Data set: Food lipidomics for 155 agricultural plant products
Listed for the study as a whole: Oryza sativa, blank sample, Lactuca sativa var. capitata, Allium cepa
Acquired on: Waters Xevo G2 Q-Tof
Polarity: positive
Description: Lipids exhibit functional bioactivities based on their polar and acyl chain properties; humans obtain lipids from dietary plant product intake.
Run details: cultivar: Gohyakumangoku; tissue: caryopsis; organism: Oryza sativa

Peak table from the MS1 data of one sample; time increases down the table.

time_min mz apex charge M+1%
2.75 171.101 1.2e3 - -
2.75 143.106 9.3e2 - -
2.75 193.121 9.1e2 - -
2.75 195.132 9.0e2 - -
2.75 394.220 8.2e2 - -
2.75 326.301 7.7e2 - -
2.75 130.158 6.0e2 - -
2.76 394.213 1.2e3 - -
2.76 211.098 1.0e3 - -
2.77 107.085 1.2e3 - -
2.77 149.133 1.1e3 - -
2.77 417.371 9.4e2 - -
2.77 244.152 9.3e2 - -
2.77 227.192 8.5e2 - -
2.77 223.131 8.5e2 - -
2.77 225.149 7.8e2 - -
2.77 151.146 7.0e2 - -
2.77 121.101 6.6e2 - -
2.78 227.210 1.3e3 - -
2.78 245.190 1.2e3 - -
2.78 111.080 1.0e3 - -
2.78 181.159 8.8e2 - -
2.78 127.075 7.9e2 - -
2.78 368.318 7.8e2 - -
2.78 137.095 7.4e2 - -
2.78 207.160 7.2e2 - -
2.78 250.178 6.9e2 - -
2.79 255.160 1.3e3 - -
2.79 192.147 9.1e2 - -
2.79 147.118 8.2e2 - -
2.79 262.168 8.1e2 - -
2.79 139.111 7.3e2 - -
2.79 271.227 7.2e2 - -
2.79 208.168 6.8e2 - -
2.79 151.097 6.0e2 - -
2.80 431.385 1.1e3 - -
2.80 137.099 9.0e2 - -
2.80 311.293 7.0e2 - -
2.80 255.196 6.9e2 - -
2.80 265.139 6.0e2 - -
2.81 185.080 8.4e2 - -
2.81 271.273 7.9e2 - -
2.82 253.142 8.5e2 - -
2.82 141.090 9.7e2 - -
2.82 199.170 9.4e2 - -
2.82 253.179 7.9e2 - -
2.83 239.127 8.6e2 - -
2.83 179.104 7.8e2 - -
2.83 193.122 6.2e2 - -
2.83 213.157 6.0e2 - -
2.83 183.133 5.9e2 - -
2.83 123.080 1.2e3 - -
2.84 443.384 6.2e2 - -
2.84 139.046 1.1e3 - -
2.84 245.138 7.6e2 - -
2.84 244.156 9.8e2 - -
2.85 338.341 1.3e3 - -
2.85 251.169 6.6e2 - -
2.85 167.070 6.2e2 - -
2.85 339.343 6.2e2 - -
2.85 195.139 7.7e2 - -
2.85 237.168 6.3e2 - -
2.86 280.161 9.4e2 - -
2.86 385.346 6.9e2 - -
2.86 239.162 1.2e3 - -
2.86 169.122 8.5e2 - -
2.87 193.126 1.1e3 - -
2.87 119.087 1.1e3 - -
2.87 327.004 9.0e2 - -
2.87 213.147 8.6e2 - -
2.87 502.363 6.0e2 - -
2.87 284.294 1.2e3 - -
2.87 155.071 7.4e2 - -
2.88 157.082 7.9e2 - -
2.88 225.115 7.0e2 - -
2.88 209.118 1.1e3 - -
2.88 243.120 7.6e2 - -
2.88 552.409 7.5e2 - -
2.88 253.178 6.7e2 - -
2.89 318.200 6.7e2 - -
2.89 155.104 8.5e2 - -
2.89 197.118 7.9e2 - -
2.89 239.131 7.0e2 - -
2.90 267.161 9.7e2 - -
2.90 280.163 9.6e2 - -
2.90 338.347 7.2e2 - -
2.90 129.102 9.5e2 - -
2.90 121.099 7.0e2 - -
2.90 256.228 6.4e2 - -
2.90 265.134 5.9e2 - -
2.91 201.110 1.1e3 - -
2.91 139.076 8.2e2 - -
2.92 211.167 1.6e3 - -
2.92 193.160 1.5e3 - -
2.92 287.224 1.4e3 - -
2.92 445.389 1.3e3 - -
2.92 473.391 1.3e3 - -
2.92 227.166 1.3e3 - -
2.92 226.174 9.2e2 - -
2.92 141.086 7.8e2 - -
2.92 107.085 6.4e2 - -
2.93 198.184 1.6e3 - -
2.93 227.195 8.9e2 - -
2.95 195.130 9.5e2 - -
2.95 269.251 9.1e2 - -
2.97 195.099 1.1e3 - -
2.97 260.145 9.6e2 - -
2.97 213.114 8.5e2 - -
2.98 293.174 7.4e2 - -
2.98 269.140 7.0e2 - -
2.98 127.075 6.3e2 - -
2.99 246.171 1.0e3 - -
2.99 199.096 7.6e2 - -
2.99 209.122 6.6e2 - -
2.99 241.103 6.4e2 - -
2.99 262.160 1.0e3 - -
2.99 225.112 9.4e2 - -
2.99 173.081 7.8e2 - -
3.00 201.113 1.1e3 - -
3.00 211.095 8.6e2 - -
3.00 269.248 8.5e2 - -
3.00 187.099 6.8e2 - -
3.00 211.098 8.0e2 - -
3.00 439.317 1.7e3 - -
3.00 141.090 9.0e2 - -
3.00 209.114 8.3e2 - -
3.00 274.162 8.0e2 - -
3.00 146.979 7.7e2 - -
3.00 179.109 7.0e2 - -
3.00 255.122 6.2e2 - -
3.01 274.167 8.6e2 - -
3.01 243.125 7.7e2 - -
3.01 195.107 7.1e2 - -
3.01 123.081 1.2e3 - -
3.01 197.116 8.7e2 - -
3.01 384.350 8.7e2 - -
3.01 245.134 7.6e2 - -
3.02 171.105 1.0e3 - -
3.02 239.125 8.7e2 - -
3.02 244.150 7.7e2 - -
3.02 407.316 6.4e2 - -
3.02 213.149 6.0e2 - -
3.02 234.132 6.7e2 - -
3.02 163.131 6.1e2 - -
3.03 311.302 1.4e3 - -
3.03 213.110 9.4e2 - -
3.03 237.143 7.6e2 - -
3.04 211.170 8.5e2 - -
3.04 215.128 7.6e2 - -
3.04 413.274 7.4e2 - -
3.04 267.118 6.1e2 - -
3.04 231.125 6.0e2 - -
3.04 221.143 6.0e2 - -
3.05 229.143 1.7e3 - -
3.05 169.125 9.2e2 - -
3.05 199.169 8.2e2 - -
3.05 227.160 7.1e2 - -
3.05 241.146 6.7e2 - -
3.05 155.107 1.5e3 - -
3.05 171.102 1.3e3 - -
3.05 195.123 1.0e3 - -
3.05 243.122 7.5e2 - -
3.05 101.060 6.7e2 - -
3.06 190.958 1.7e3 - -
3.06 359.317 1.2e3 - -
3.06 288.182 1.0e3 - -
3.06 384.344 9.7e2 - -
3.06 246.166 9.4e2 - -
3.06 187.096 7.4e2 - -
3.06 193.142 6.9e2 - -
3.06 213.114 9.7e2 - -
3.06 113.059 9.6e2 - -
3.06 376.345 7.5e2 - -
3.06 199.097 7.4e2 - -
3.06 139.077 7.0e2 - -
3.06 425.377 5.9e2 - -
3.06 274.171 5.9e2 - -
3.07 225.111 1.7e3 - -
3.07 153.091 1.1e3 - -
3.07 157.085 1.1e3 - -
3.07 407.366 9.6e2 - -
3.07 139.073 9.6e2 - -
3.07 171.139 7.3e2 - -
3.07 305.246 1.0e3 - -
3.08 188.958 1.5e3 - -
3.08 255.159 1.4e3 - -
3.08 300.289 1.0e3 - -
3.08 115.076 9.0e2 - -
3.08 255.194 6.1e2 - -
3.08 151.078 6.0e2 - -
3.08 167.108 9.4e2 - -
3.08 396.243 8.1e2 - -
3.08 197.121 7.7e2 - -
3.08 443.361 7.3e2 - -
3.09 280.166 1.1e3 - -
3.09 318.192 7.4e2 - -
3.09 111.078 6.0e2 - -
3.10 197.117 1.4e3 - -
3.10 419.316 1.0e3 - -
3.10 201.115 9.5e2 - -
